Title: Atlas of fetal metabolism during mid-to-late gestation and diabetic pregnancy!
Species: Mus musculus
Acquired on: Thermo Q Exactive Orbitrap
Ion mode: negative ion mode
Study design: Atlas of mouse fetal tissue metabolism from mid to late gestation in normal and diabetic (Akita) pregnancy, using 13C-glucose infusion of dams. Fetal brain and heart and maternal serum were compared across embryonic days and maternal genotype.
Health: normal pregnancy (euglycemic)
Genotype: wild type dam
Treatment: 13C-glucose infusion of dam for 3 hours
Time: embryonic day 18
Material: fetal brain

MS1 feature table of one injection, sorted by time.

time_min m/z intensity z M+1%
19.77 403.920 1.3e4 - -
19.77 496.751 1.3e4 - -
19.77 436.786 1.1e4 - -
19.77 270.847 1.1e4 - -
19.83 182.955 5.5e4 - -
19.83 182.945 2.3e4 - -
19.83 184.951 1.9e4 - -
19.83 117.953 1.5e4 - -
19.83 476.751 1.2e4 - -
19.89 254.861 4.9e4 - -
19.89 380.820 2.6e4 - -
19.89 324.854 1.4e4 - -
19.89 256.894 1.4e4 - -
19.89 466.758 1.1e4 - -
19.95 260.878 1.6e5 - -
19.95 382.815 4.3e4 - -
19.95 298.875 4.1e4 - -
19.95 320.832 2.3e4 - -
19.95 442.766 2.3e4 - -
19.95 426.792 2.1e4 - -
19.95 266.891 1.8e4 - -
19.95 364.846 1.6e4 - -
19.95 482.759 1.5e4 - -
19.95 192.914 1.3e4 - -
19.95 332.863 1.3e4 - -
19.95 280.873 1.3e4 - -
19.95 338.842 1.2e4 - -
19.95 458.797 1.2e4 - -
19.95 425.902 9.6e3 - -
20.01 326.849 6.7e4 - -
20.01 216.929 5.9e4 - -
20.01 304.867 5.4e4 - -
20.01 278.876 4.4e4 - -
20.01 360.822 3.1e4 - -
20.01 344.849 2.9e4 - -
20.01 222.909 2.9e4 - -
20.01 448.787 2.3e4 - -
20.01 256.862 1.7e4 - -
20.01 343.957 1.3e4 - -
20.01 328.847 1.2e4 - -
20.01 387.947 1.1e4 - -
20.01 352.838 1.1e4 - -
20.01 409.928 1.0e4 - -
20.01 91.029 9.5e3 - -
20.06 210.924 5.3e4 - -
20.06 238.887 4.6e4 - -
20.06 270.891 4.4e4 - -
20.06 282.901 2.9e4 - -
20.06 366.841 2.6e4 - -
20.06 206.909 2.1e4 - -
20.06 174.916 1.7e4 - -
20.06 240.920 1.6e4 - -
20.06 196.930 1.6e4 - -
20.06 306.001 1.5e4 - -
20.13 262.902 4.0e4 1 15
20.13 392.832 1.6e4 - -
20.13 287.991 1.6e4 - -
20.13 292.873 1.4e4 - -
20.13 310.883 1.2e4 - -
20.13 178.932 1.2e4 - -
20.13 410.819 1.2e4 - -
20.19 244.904 1.1e5 - -
20.19 250.917 2.3e4 - -
20.19 328.876 2.1e4 - -
20.19 327.983 2.0e4 - -
20.19 184.951 1.8e4 - -
20.19 304.858 1.6e4 - -
20.19 330.857 1.5e4 - -
20.19 96.958 1.2e4 - -
20.19 432.812 1.1e4 - -
20.19 322.869 1.1e4 - -
20.19 316.876 9.6e3 - -
20.19 224.907 9.4e3 - -
20.24 310.875 5.1e4 - -
20.24 288.893 2.7e4 - -
20.24 370.850 2.1e4 - -
20.24 350.868 1.7e4 - -
20.24 240.888 1.5e4 - -
20.24 316.890 1.4e4 - -
20.24 393.954 1.3e4 - -
20.31 182.937 6.2e4 - -
20.31 94.982 1.2e4 - -
20.36 183.027 2.6e4 - -
20.36 123.945 2.3e4 - -
20.36 143.914 1.5e4 - -
20.36 171.958 1.3e4 - -
20.48 122.966 1.9e5 - -
20.48 206.948 5.9e4 - -
20.48 118.007 1.2e4 - -
20.48 260.922 1.0e4 - -
20.54 184.988 1.9e4 - -
20.54 183.030 1.3e4 - -
20.54 264.907 9.4e3 - -
20.66 266.927 2.6e4 - -
20.66 296.880 1.7e4 - -
20.66 166.060 1.1e4 - -
20.66 416.838 9.1e3 - -
20.71 140.976 8.4e4 - -
20.71 224.914 1.7e4 - -
20.77 312.900 2.2e4 - -
20.77 103.997 1.1e4 - -
20.83 166.060 1.1e4 - -
20.89 184.951 1.7e4 - -
20.95 78.957 2.0e4 - -
20.95 118.950 1.7e4 - -
20.95 206.935 1.4e4 - -
21.00 300.915 1.6e4 - -
21.00 133.016 9.4e3 - -
21.07 134.984 6.6e4 - -
21.07 158.942 2.5e4 - -
21.07 256.914 1.1e4 - -
21.07 258.890 9.1e3 - -
21.12 120.970 1.7e5 - -
21.12 200.955 6.6e4 - -
21.18 160.963 2.3e4 - -
21.18 166.076 1.1e4 - -
21.18 96.995 1.0e4 - -
21.18 174.972 9.7e3 - -
21.18 94.982 9.2e3 - -
21.24 250.946 2.0e5 - -
21.24 234.943 3.6e4 - -
21.24 189.957 1.2e4 - -
21.24 136.960 1.2e4 - -
21.29 178.974 2.6e4 - -
21.29 224.946 9.6e3 - -
21.29 342.870 9.4e3 - -
21.36 94.982 1.3e4 - -
21.41 165.941 1.1e4 - -
21.47 154.958 5.6e4 - -
21.47 183.028 2.0e4 - -
21.47 234.931 1.7e4 - -
21.47 166.060 1.3e4 - -
21.53 167.052 9.9e3 - -
21.53 350.892 9.2e3 - -
21.59 254.917 1.3e5 - -
21.59 198.948 1.6e4 - -
21.64 252.942 2.4e4 - -
21.64 328.886 1.2e4 - -
21.70 176.940 2.8e4 - -
21.70 352.892 1.3e4 - -
21.70 208.952 1.2e4 - -
21.76 258.946 1.4e4 - -
21.76 75.993 1.2e4 - -
21.76 234.955 9.3e3 - -
21.82 251.945 2.3e4 - -
21.82 184.951 1.7e4 - -
21.82 394.856 1.0e4 - -
21.87 294.909 4.1e4 - -
21.87 192.974 2.4e4 - -
21.87 184.952 1.6e4 - -
21.87 272.915 1.1e4 - -
21.87 370.890 1.1e4 - -
21.93 194.950 1.2e5 - -
21.93 152.982 3.4e4 - -
21.93 300.903 1.3e4 - -
21.93 169.085 1.2e4 - -
21.99 183.029 2.2e4 - -
21.99 232.948 2.0e4 - -
22.05 154.970 3.8e4 - -
22.05 276.924 1.6e4 - -
22.05 192.918 1.1e4 - -
22.11 182.946 2.0e4 - -
22.11 182.980 2.0e4 - -
22.11 184.934 1.4e4 - -
22.11 272.928 1.1e4 - -
22.17 194.963 2.0e4 - -
22.17 255.917 1.6e4 - -
22.17 173.968 1.2e4 - -
22.17 125.022 1.0e4 - -
22.17 354.040 1.0e4 - -
22.22 168.959 3.8e4 - -
22.22 254.929 2.3e4 - -
22.22 138.981 1.4e4 - -
22.28 447.993 1.3e4 - -
22.28 388.851 1.0e4 - -
22.34 288.068 1.9e4 - -
22.34 276.899 1.8e4 - -
22.34 312.908 1.6e4 - -
22.34 166.060 1.6e4 - -
22.39 372.874 1.5e4 - -
22.39 76.990 1.4e4 - -
22.39 94.982 1.0e4 - -
22.45 212.948 2.1e4 - -
22.45 292.914 1.6e4 - -
22.45 100.002 9.5e3 - -
22.51 176.934 4.8e4 - -
22.51 134.959 4.2e4 - -
22.51 232.935 1.2e4 - -
22.51 268.918 1.0e4 - -
22.57 243.979 2.8e4 - -
22.57 158.974 2.6e4 - -
22.57 172.975 2.0e4 - -
22.57 290.015 1.9e4 - -
22.57 82.028 1.6e4 - -
22.57 190.917 1.3e4 - -
22.57 115.049 1.2e4 - -
22.57 266.036 9.7e3 - -
22.57 198.916 9.6e3 - -
22.62 156.941 1.9e5 - -
22.62 140.964 1.4e5 1 14
